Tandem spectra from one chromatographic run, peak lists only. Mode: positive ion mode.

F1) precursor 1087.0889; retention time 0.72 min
mz,intensity
922.0109,100
166.0864,32
923.0116,31
703.4319,6
545.2132,6
924.0159,6
494.3062,6
506.9110,6
512.1926,6
912.1488,6
921.9251,6
306.0848,6
923.1227,5
927.1509,4
411.1888,4
922.1724,4

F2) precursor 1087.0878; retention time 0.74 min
mz,intensity
922.0108,100
923.0151,24
166.0868,21
924.0129,6
922.1177,5
310.1766,4
389.2038,4
687.3809,4
366.1163,4
921.8763,4
120.0799,3
291.0754,3
923.1334,3

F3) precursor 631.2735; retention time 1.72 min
mz,intensity
263.1067,100
631.2756,26
166.0527,25
181.0979,23
129.1017,21
188.0735,18
283.1200,17
212.1010,16
253.1090,16
380.1937,15
159.0716,15
197.0511,15
169.0957,15
205.0986,15
363.1292,14
310.0473,14
581.1860,14
242.1825,14
277.1627,14
254.0238,13
564.8266,13
251.1583,13

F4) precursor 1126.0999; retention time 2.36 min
mz,intensity
205.0971,100
188.0708,82
922.0035,37
923.0164,18
206.0982,17
203.0530,14
159.0916,13
493.2377,11
128.0685,10
788.6440,10
209.1295,9
461.6505,9
189.0674,9
431.1623,9
615.1033,8
229.0836,8
342.0930,8
659.2189,8
417.1771,7
944.0444,7
366.1127,7
870.9705,7

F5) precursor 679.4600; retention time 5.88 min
mz,intensity
679.4568,100
343.1454,12
508.9216,12
149.0163,11
307.1906,10
332.1689,10
535.2751,10
673.8094,10
348.1569,10
527.5444,10
577.0049,10
322.0983,10
438.1997,10
409.2288,10
599.0969,10
244.1353,9
266.3294,9
509.0666,9
168.1225,9
350.8587,9
530.9697,9
416.9742,8

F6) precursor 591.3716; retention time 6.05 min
mz,intensity
591.3667,100
120.0824,16
252.8495,16
213.1037,16
464.0067,16
133.0838,15
435.2665,15
493.5995,15
255.1401,14
460.8775,14
548.3790,14
385.0188,14
486.4969,13
152.0674,13
99.9748,13
508.1786,13
203.0283,13
261.0932,13
524.2071,13
391.4660,12
277.0864,12
317.0200,12

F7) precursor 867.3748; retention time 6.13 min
mz,intensity
453.1667,100
454.1693,22
455.1714,17
437.1914,7
438.1911,4
456.1729,3

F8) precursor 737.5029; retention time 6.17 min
mz,intensity
737.5012,100
437.1890,31
131.0006,22
323.0372,16
118.0931,15
139.0312,15
384.1691,15
98.0640,15
200.9884,14
232.9965,14
257.0522,14
228.1037,14
559.1901,13
344.1772,13
261.1576,13
284.2935,13
360.1539,13
233.0876,13
578.9452,13
734.4955,12
140.8160,12
568.5317,12

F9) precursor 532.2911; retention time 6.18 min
mz,intensity
437.1924,100
438.1981,71
439.1986,40
130.9961,13
408.6981,11
424.1695,11
440.2090,11
284.0020,11
125.0917,10
435.7936,10
136.0773,10
129.0580,10
135.0819,9
306.9990,9
175.0487,9
277.1361,9
274.0374,9
119.0858,8
161.8743,8
342.3909,8
412.9476,8
443.1740,8

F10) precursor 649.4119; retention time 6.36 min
mz,intensity
649.4099,100
244.1230,19
197.1293,18
531.1166,17
328.1021,16
437.2060,15
437.9379,14
243.1363,14
146.0849,14
240.9868,14
328.1561,13
230.1049,13
70.0640,13
189.0882,13
261.1577,12
225.9533,12
383.2232,12
457.0197,12
284.1228,12
151.0202,11
438.1958,11
288.0804,11

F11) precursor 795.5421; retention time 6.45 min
mz,intensity
795.5430,100
483.7784,15
153.0254,15
117.0908,14
441.0300,14
622.2733,13
691.0660,13
208.0615,13
312.9454,12
387.2340,11
505.0559,11
568.9776,11
519.7476,11
687.1157,11
455.9960,10
708.0590,10
151.0104,10
619.0145,10
669.0038,10
155.0829,9
430.8282,9
588.9178,9

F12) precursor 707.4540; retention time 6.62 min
mz,intensity
707.4545,100
563.4960,28
564.5101,22
231.8571,19
564.5654,16
430.8941,15
125.1339,15
186.1556,15
176.0127,15
565.5071,14
236.9335,14
458.0230,14
151.0104,13
294.9805,13
95.0888,12
134.0167,12
516.9867,12
617.2352,12
408.2000,12
487.1245,12
533.8734,12
601.0009,12

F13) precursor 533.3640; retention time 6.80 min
mz,intensity
533.3660,100
310.0753,11
449.1786,11
267.1541,10
461.1870,10
365.9796,10
411.3509,10
314.0963,10
339.0371,10
169.9912,9
266.1056,9
340.2278,9
440.8587,9
174.0927,8
285.1355,8
507.4129,8
531.6479,8
489.2635,8
167.1624,8
272.1583,8
128.1562,7
300.9305,7

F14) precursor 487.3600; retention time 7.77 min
mz,intensity
487.3589,100
114.0923,14
131.0008,14
97.0979,13
164.9110,12
311.1827,12
355.2104,12
389.2357,12
262.0870,11
195.0139,10
363.0916,10
449.2548,10
303.1002,10
387.2342,10
443.2205,10
371.1740,10
403.3470,10
485.3189,9
375.1716,9
234.0691,9
317.8776,8
299.0439,8

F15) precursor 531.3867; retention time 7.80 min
mz,intensity
531.3867,100
426.1326,18
117.0885,15
117.0089,13
471.3450,12
334.9133,12
164.9209,12
173.0580,11
276.9771,11
284.1392,11
140.0715,10
150.8979,10
366.2342,10
477.2936,10
517.9222,10
222.9807,9
223.1024,9
490.2486,9
243.0244,9
324.0453,9
438.2785,9
284.9842,8

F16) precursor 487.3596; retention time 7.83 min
mz,intensity
487.3592,100
134.0237,8
333.1554,8
241.2369,7
347.8568,6
276.9974,6
443.2079,6
388.0639,5
215.1373,5
485.6561,5
429.2948,5
249.0709,5
64.9750,5
300.8824,4
339.0227,4
116.0392,4
417.4333,4
425.2309,4
392.7380,3
335.0776,3
256.8835,3
483.2103,3

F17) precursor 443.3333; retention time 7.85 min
mz,intensity
443.3362,100
282.3297,9
219.1005,8
407.2732,8
250.9632,7
341.3290,7
220.8962,6
135.0059,6
229.2042,6
246.0339,5
248.0743,5
292.0247,5
116.0692,4
165.1715,4
283.2557,4
371.1856,4
437.8257,4

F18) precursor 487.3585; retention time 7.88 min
mz,intensity
487.3575,100
53.9379,12
361.9481,12
317.1901,11
149.0915,11
276.9376,11
168.1121,11
188.1107,10
379.1516,10
473.3889,10
135.0103,9
167.0313,9
298.2878,9
188.9604,9
335.9074,9
159.0565,9
343.2337,8
238.9265,8
226.9496,8
403.3227,8
431.3191,7
263.9987,7

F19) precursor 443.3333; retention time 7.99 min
mz,intensity
443.3319,100
206.9732,11
440.4038,11
149.0162,10
401.2334,10
171.0165,10
177.0110,10
261.9356,10
396.1132,9
296.3375,8
369.3300,7
227.1949,7
259.0544,6
394.8640,6
343.1674,6
246.1091,5

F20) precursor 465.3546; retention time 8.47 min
mz,intensity
465.3556,100
190.0734,12
152.9684,11
52.0178,11
403.0552,10
383.1372,9
184.9748,9
353.2322,9
369.1618,9
339.8721,8
145.0654,8
297.0736,8
307.1487,8
233.9624,7
239.1539,7
252.0821,7
149.0186,7
239.2339,7
141.9979,7
321.0252,7
422.1575,7
271.9090,7

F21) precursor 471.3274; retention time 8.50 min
mz,intensity
465.3556,100
251.0442,73
466.3579,35
471.3262,34
363.1726,29
307.1058,18
279.0722,18
175.0303,16
467.3552,15
121.0647,13
465.5499,12
226.2102,12
445.7766,11
312.2950,11
326.3040,11
181.1850,11
183.0845,11
469.4483,11
236.1324,10
257.8464,10
352.7193,10
138.9062,10

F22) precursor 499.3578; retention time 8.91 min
mz,intensity
499.3622,100
393.6834,17
497.2320,14
433.7001,14
187.9961,13
407.2242,13
107.0856,12
247.1760,11
359.2865,11
482.4014,11
334.2806,11
235.1283,11
497.8340,11
240.2587,9
269.2602,9
226.0845,9
293.8716,9
421.9122,9
441.2118,8
464.2679,7
295.7797,6
456.3138,6

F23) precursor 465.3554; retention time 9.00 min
mz,intensity
465.3556,100
353.2261,16
168.9793,11
81.0681,11
329.2155,11
229.0294,10
198.9616,9
296.8408,9
353.2608,8
193.0643,8
354.2404,8
266.1575,8
458.0740,8
463.3307,8
355.2326,8
331.2131,8
127.0738,8
252.1263,7
363.9213,7
226.0399,7
315.2776,7
212.2371,7

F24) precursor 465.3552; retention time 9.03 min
mz,intensity
465.3557,100
353.2315,12
309.0294,3
337.2494,3
176.0759,3
137.0459,3
305.9757,3
331.3287,3
193.1028,3
109.0239,3
447.3517,3
450.0931,3
291.1960,2
447.2298,2
462.2229,2
247.2261,2
334.7388,2
340.2936,2
323.2515,2
353.2811,2
198.0401,2

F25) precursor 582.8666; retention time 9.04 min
mz,intensity
582.8731,100
369.2038,44
559.8529,43
127.0401,43
261.1639,39
111.1158,36
227.1289,35
369.3503,35
369.2534,33
447.3013,33
579.1650,33
133.0862,31
281.9119,31
193.0283,31
319.0407,31
445.7387,30
447.1752,30
302.2214,29
401.8507,29
111.0780,28
535.5830,28
519.0540,28

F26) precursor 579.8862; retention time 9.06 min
mz,intensity
87.0421,100
145.0859,73
193.2465,67
381.3004,65
513.4622,63
370.2320,61
520.9352,60
137.9784,56
223.0816,53
417.2337,53
538.7528,52
400.2583,51
530.9557,51
200.1212,50
328.8186,50
475.2936,50
127.1455,49
203.1237,49
360.2141,49
418.2454,49
278.2126,48
369.1961,48

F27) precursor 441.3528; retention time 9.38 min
mz,intensity
441.3538,100
84.0794,14
344.6720,13
213.1679,12
105.0731,12
177.1143,12
204.1291,11
189.0173,11
354.1884,11
410.1869,10
197.8893,10
194.9556,9
198.0851,9
147.1199,8
161.0233,8
322.0308,7

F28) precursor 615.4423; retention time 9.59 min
mz,intensity
615.4479,100
177.1089,24
296.9059,15
101.0751,14
613.3538,14
153.0521,13
468.2947,12
331.2168,12
295.2332,12
571.4744,11
182.9312,11
352.9060,11
605.4194,10
611.9669,10
216.8404,10
334.9063,10
585.4158,10
185.0831,9
418.3311,9
135.0127,9
352.8500,8
284.8201,8

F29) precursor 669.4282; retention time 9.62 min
mz,intensity
669.4271,100
87.0428,45
229.1388,35
653.4440,25
524.4932,22
120.9642,22
483.3818,22
215.1402,20
665.4532,19
233.1771,19
287.6857,19
345.2256,19
527.4807,19
200.1215,18
326.7927,18
203.1316,18
171.1076,17
281.0184,17
145.1038,16
369.8003,16
389.2591,16
417.2383,16

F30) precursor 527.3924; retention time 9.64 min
mz,intensity
527.3925,100
210.8696,15
119.0522,11
220.8547,9
519.1044,9
525.3768,9
118.0911,8
135.0751,8
227.1352,8
199.1412,8
243.1115,7
320.0787,7
489.4661,6
211.1352,6
193.1252,6
339.8687,6
422.8198,6
524.3236,6
483.3719,6
345.2552,6
185.8927,6
65.9771,5

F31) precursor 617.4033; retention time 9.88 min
mz,intensity
617.4099,100
157.1176,39
115.0860,24
615.5854,23
117.0886,17
244.9467,16
215.1721,16
354.2329,16
291.2300,15
215.9689,15
308.8304,14
342.7625,14
168.0349,13
573.3911,13
237.1569,12
294.2298,12
412.9086,12
614.9505,12
399.2092,12
489.9628,11
451.3721,11
614.4823,10

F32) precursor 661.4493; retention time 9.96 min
mz,intensity
523.4697,100
524.4725,21
661.4569,13
607.3888,10
551.3301,9
523.5453,7
608.3971,7
157.1233,7
505.3459,6
111.1158,6
109.8849,6
239.2272,6
494.9741,6
101.1010,5
436.2694,5
524.2377,5
454.3042,5
158.1234,5
408.2440,5
240.0185,5
500.5934,5
119.0803,5

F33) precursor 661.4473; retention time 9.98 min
mz,intensity
523.4708,100
524.4722,42
607.3928,20
661.4407,16
658.5245,11
211.2031,10
529.3170,10
285.2393,10
293.2007,10
495.2720,10
661.4525,10
99.0784,9
552.3401,8
117.0880,8
313.2792,8
145.0845,8
506.6560,8
551.3154,8
261.0706,8
101.0570,7
475.4409,7
273.2085,7

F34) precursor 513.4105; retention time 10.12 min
mz,intensity
513.4116,100
283.2616,49
426.7896,12
511.3959,12
436.0591,11
103.0976,11
102.0949,11
93.8733,10
184.8910,10
247.9957,10
288.9411,10
469.3619,10
204.0578,10
189.0525,10
88.0776,9
381.7959,9
357.2022,9
305.8540,9
216.9194,9
445.3233,9
256.2672,8
299.0088,8

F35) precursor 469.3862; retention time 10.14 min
mz,intensity
469.3863,100
242.9873,17
269.2081,15
427.2907,15
467.3012,14
199.1270,13
233.0753,13
286.8061,13
330.2007,11
432.0252,11
372.9877,10
429.3148,10
455.8004,10
467.3700,10
284.8065,9
436.3081,8
425.2796,8
435.3204,8
467.5419,8
428.3063,7
252.1262,6

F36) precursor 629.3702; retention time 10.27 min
mz,intensity
629.3740,100
585.3943,39
144.9479,22
124.0952,21
246.2610,21
304.9782,19
90.9741,19
218.0478,19
627.4200,19
413.2635,18
117.0945,18
465.4162,18
87.0396,17
286.2001,17
341.1886,17
485.3524,17
571.4442,17
225.2362,17
283.1914,17
623.4180,17
176.0651,16
626.5739,16

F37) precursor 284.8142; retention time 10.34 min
mz,intensity
186.0541,100
175.0624,67
187.0583,38
146.0589,21
189.0798,20
188.0718,19
147.0663,15
202.0873,12
142.9494,11
103.0552,11
128.0526,11
147.0835,10
94.0660,10
149.0671,10
170.0974,10
201.1067,10
200.0706,9
163.0626,9
174.0506,9
148.0737,8
176.0718,8
93.0565,7

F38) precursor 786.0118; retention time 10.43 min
mz,intensity
203.1290,100
786.0128,68
200.1220,39
87.0437,31
769.3852,28
233.1721,21
244.1659,20
266.1667,20
290.9514,19
157.1042,19
229.1434,18
668.8995,17
320.2060,17
222.1619,16
752.3043,16
124.0907,16
341.2122,16
751.6121,16
782.8424,16
245.1765,16
512.1575,16
587.5377,16

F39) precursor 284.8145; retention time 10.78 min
mz,intensity
186.0522,100
175.0609,94
188.0718,47
174.0542,43
189.0880,40
146.0627,33
175.0986,29
200.1044,29
241.1471,29
79.9461,28
147.0667,28
54.9839,27
187.0631,27
90.9761,27
201.0762,27
180.1722,26
176.0653,26
81.8809,25
177.0665,24
283.1416,24
112.1512,23
200.0707,22

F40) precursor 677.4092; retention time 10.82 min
mz,intensity
677.4071,100
538.4881,19
101.1030,16
240.2403,15
451.2663,15
216.9223,15
325.3206,15
158.9812,14
331.2057,14
617.4175,13
551.3157,13
675.4483,13
352.7975,13
339.2786,12
424.8984,12
577.5204,12
252.1483,12
212.0922,12
260.9230,12
284.8143,12
363.1857,12
458.8654,12

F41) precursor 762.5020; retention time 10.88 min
mz,intensity
762.5021,100
185.9902,18
760.4858,18
415.2190,18
625.5143,15
708.4550,13
480.2539,12
760.5742,11
294.8235,11
101.0731,10
745.1638,10
124.9361,9
437.2024,9
99.0785,9
167.9806,9
484.2943,9
643.5067,9
626.9183,9
694.4459,9
446.8014,9
469.4010,9
577.5216,9

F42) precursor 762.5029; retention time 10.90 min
mz,intensity
762.5051,100
185.9883,27
760.4933,17
177.1223,15
186.1205,15
530.3521,14
244.1697,14
346.7825,13
357.1614,13
316.2034,13
319.2188,13
452.2768,12
480.2370,12
155.0632,12
167.9837,12
463.2328,12
717.6024,12
602.4448,11
155.1820,11
184.0726,11
252.1613,11
412.3397,11

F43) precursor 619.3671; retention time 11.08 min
mz,intensity
619.3639,100
616.5894,27
313.1820,22
162.9971,16
553.3851,16
559.5127,14
314.1851,14
376.3128,13
499.3769,13
184.8915,12
242.3005,12
554.3788,12
617.4286,12
617.4417,12
481.2859,12
381.3116,11
385.1604,11
485.2101,11
617.5165,11
230.9836,11
336.2436,11
571.4947,10

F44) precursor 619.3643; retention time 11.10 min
mz,intensity
619.3672,100
313.1789,70
617.5751,27
616.5878,25
553.3883,24
554.3972,19
573.3619,18
582.3617,15
158.9641,13
390.0366,12
242.2787,12
572.2169,12
104.9999,11
176.0341,11
348.0351,11
497.2628,11
226.9508,11
345.2058,11
181.0275,10
444.3138,10
400.4143,10
218.9242,10

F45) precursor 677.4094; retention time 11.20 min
mz,intensity
677.4075,100
675.5339,22
109.1009,15
313.2939,14
652.4235,14
242.2817,12
247.0359,12
535.4666,12
90.9743,12
235.9067,12
462.9249,12
134.0191,11
537.4903,11
75.0623,11
664.4669,11
313.0160,11
608.5149,11
128.1429,10
675.4466,10
661.3703,10
674.3574,10
437.8300,10

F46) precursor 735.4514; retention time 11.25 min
mz,intensity
735.4510,100
733.4710,41
599.4918,30
164.0085,29
590.5257,23
480.2440,21
577.5306,21
324.9510,18
362.9252,16
693.4363,16
451.2235,16
396.9794,15
120.9638,14
320.8680,14
575.5293,14
136.9736,13
576.5169,13
695.4545,13
175.0326,13
239.2304,13
138.9466,13
301.0644,13

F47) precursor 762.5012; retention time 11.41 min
mz,intensity
762.5012,100
506.2626,11
226.9532,11
216.9226,9
760.4854,9
719.4709,9
415.2213,8
226.0131,8
247.8269,7
390.2443,7
177.1196,7
222.9751,7
167.9757,7
627.8847,7
203.1271,7
365.2273,7
378.8230,7
422.9466,7
581.3398,7
255.0579,7
229.1500,6
576.0794,6

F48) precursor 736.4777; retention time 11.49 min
mz,intensity
164.0089,100
736.4778,73
599.4984,66
577.5179,56
120.9666,40
697.4792,31
578.5175,27
597.4861,20
185.9873,19
734.4688,18
462.9796,17
695.4604,16
124.9404,16
239.2338,15
698.4796,15
289.1945,14
97.1056,14
331.2274,14
484.8803,14
734.5598,14
107.9658,13
337.9872,13

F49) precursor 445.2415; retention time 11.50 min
mz,intensity
445.2386,100
443.3339,50
353.2246,26
399.2323,23
175.0301,19
176.0614,19
341.1740,19
341.2476,19
427.2207,15
183.0655,15
199.1101,15
209.9782,15
296.2346,14
403.3064,14
218.0773,13
165.9898,13
332.9589,13
402.0060,13
318.2528,12
201.0841,11
341.1872,11
443.2940,11

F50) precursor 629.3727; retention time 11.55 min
mz,intensity
629.3736,100
176.0654,17
90.9761,12
176.0258,11
626.4106,11
441.2094,11
559.3641,11
155.0729,10
226.9523,10
158.9640,10
286.9207,10
497.2546,10
527.3708,10
70.9002,10
291.2266,10
310.8424,9
244.8502,9
99.0795,9
162.0514,9
342.9208,9
177.0612,8
265.2113,8

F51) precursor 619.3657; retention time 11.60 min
mz,intensity
619.3676,100
616.5837,24
617.5820,20
420.7861,16
160.0382,15
365.9641,13
162.0488,13
171.0944,13
128.9573,13
148.0035,13
184.8936,13
370.8250,13
453.0120,13
165.0129,12
287.9957,12
216.9164,12
402.1934,12
473.4232,12
478.3148,12
212.1066,12
255.1337,12
148.9385,11

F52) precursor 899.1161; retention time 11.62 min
mz,intensity
203.1293,100
899.1131,76
229.1430,67
287.1839,64
175.1340,55
479.8376,53
487.3303,53
200.1161,52
763.4832,52
830.4833,52
99.0823,52
762.4908,51
356.0871,50
197.8582,48
87.0440,47
551.3763,47
258.1655,46
341.2330,46
776.4983,45
465.8241,45
159.1383,44
480.9530,43

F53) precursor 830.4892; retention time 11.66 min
mz,intensity
762.5005,100
763.5020,40
216.9226,19
635.0430,16
189.1074,15
764.4950,15
480.2390,15
713.4014,14
392.8838,13
273.9257,13
774.4235,13
309.9845,12
458.9299,12
590.6561,12
677.4010,12
226.9525,12
401.9867,12
788.0507,12
647.4415,11
719.0886,11
747.0049,11
447.0076,11

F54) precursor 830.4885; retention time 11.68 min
mz,intensity
762.4997,100
763.5016,32
251.1485,13
320.8624,13
342.8726,12
764.5115,12
216.0973,11
157.1218,10
762.6234,10
775.6231,10
515.1436,10
659.2387,10
87.0544,10
422.8641,10
480.2513,10
761.8167,10
563.5038,10
703.5954,10
761.4710,10
584.3046,10
645.5045,10
131.0324,9

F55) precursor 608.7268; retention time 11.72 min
mz,intensity
258.1656,100
229.1437,99
565.5606,94
216.9154,82
417.2459,81
87.0434,78
184.8883,78
336.9684,74
605.5120,74
606.6816,74
244.1600,72
327.3338,72
158.9637,68
413.2074,68
566.5697,68
606.8922,68
495.2660,67
605.3652,67
337.0191,65
330.9489,64
372.9988,63
496.8200,63

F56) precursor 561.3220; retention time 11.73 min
mz,intensity
559.5173,100
561.3246,80
559.3781,45
515.3192,29
135.0029,18
536.8727,17
559.7361,16
176.0594,16
513.3515,16
216.9197,15
296.9095,15
300.0176,14
179.1786,14
431.2288,14
455.3300,14
189.0145,14
283.2841,14
344.2074,13
327.3393,13
437.0482,13
213.1070,13
325.2709,13

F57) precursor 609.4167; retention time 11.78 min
mz,intensity
320.2320,100
607.3538,94
269.9659,93
377.8759,90
186.1233,87
300.3073,83
347.0381,83
565.5680,83
420.8808,81
364.2632,79
493.3797,79
571.0096,79
365.1325,77
374.0292,76
177.0985,74
218.9241,74
271.0252,74
549.0041,74
334.0633,73
404.7898,73
281.2087,71
282.9482,71

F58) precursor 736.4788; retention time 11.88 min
mz,intensity
164.0073,100
577.5210,65
736.4774,57
120.9656,55
697.4753,46
599.4980,41
734.4665,31
698.4834,26
226.9512,25
218.9236,21
326.9935,20
734.0049,19
598.5078,18
600.4969,18
486.1900,17
111.1136,17
714.2182,17
200.1240,16
695.4489,16
294.1989,16
344.9814,16
378.3041,16

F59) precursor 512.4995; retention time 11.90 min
mz,intensity
469.3752,100
512.4996,63
287.1733,38
256.2588,37
471.3815,37
175.0329,35
158.9638,32
176.0643,31
283.2617,27
453.2365,24
175.0987,23
133.0862,22
509.3676,22
224.9950,21
241.9937,21
244.0502,20
413.2762,20
232.9753,20
266.9819,20
175.9599,19
206.7960,19
381.2913,19

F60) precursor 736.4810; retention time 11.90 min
mz,intensity
164.0089,100
736.4888,36
577.5193,32
120.9646,25
599.5030,24
362.9284,19
697.4810,19
734.4797,18
200.1270,16
185.2237,15
168.0168,14
433.0011,14
125.0050,13
167.9773,13
597.2007,13
733.4669,13
286.1787,13
617.5079,13
332.8323,12
670.7993,12
242.2773,12
561.4394,12

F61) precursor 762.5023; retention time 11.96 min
mz,intensity
762.5010,100
206.1390,14
480.2376,13
441.2438,12
327.2263,11
101.0731,9
273.2121,8
494.9921,8
490.8610,8
302.2098,8
233.1574,7
124.9386,7
760.0518,7
619.4102,7
327.2567,7
244.1571,7
336.9796,7
314.2091,6
117.0928,6
185.9902,6
400.7638,6
635.0226,6

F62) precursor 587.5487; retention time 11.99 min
mz,intensity
587.5489,100
474.3150,28
138.0905,16
205.1640,15
132.9853,15
585.5190,15
258.8912,14
565.8899,14
301.2063,14
505.3461,14
341.1193,14
416.9781,14
148.9362,13
238.8958,13
384.9605,13
475.3112,13
200.9462,13
284.8201,13
585.4550,13
247.1262,12
226.9823,12
217.9222,12

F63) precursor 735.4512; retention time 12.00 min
mz,intensity
735.4472,100
164.0056,60
226.9571,38
392.9465,34
577.5302,28
613.0885,28
546.8627,27
288.1936,26
385.0502,26
733.4680,26
592.5484,25
431.9055,24
199.1691,23
551.5026,23
416.8036,22
556.9828,22
261.1704,22
591.5884,21
679.0208,21
394.9983,21
175.0276,21
137.0716,20

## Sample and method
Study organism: Homo sapiens
MS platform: maXis
Study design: Clinical bacterial isolates from cystic fibrosis patients were grown on Todd Hewitt agar and profiled by LC-MS. Runs include isolates of several species plus blanks and mixed controls.
Preparation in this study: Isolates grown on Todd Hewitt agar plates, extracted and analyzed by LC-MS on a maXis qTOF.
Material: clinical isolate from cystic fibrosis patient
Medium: Todd Hewitt agar
Dataset: CF Strains Todd Hewitt Agar
Accession: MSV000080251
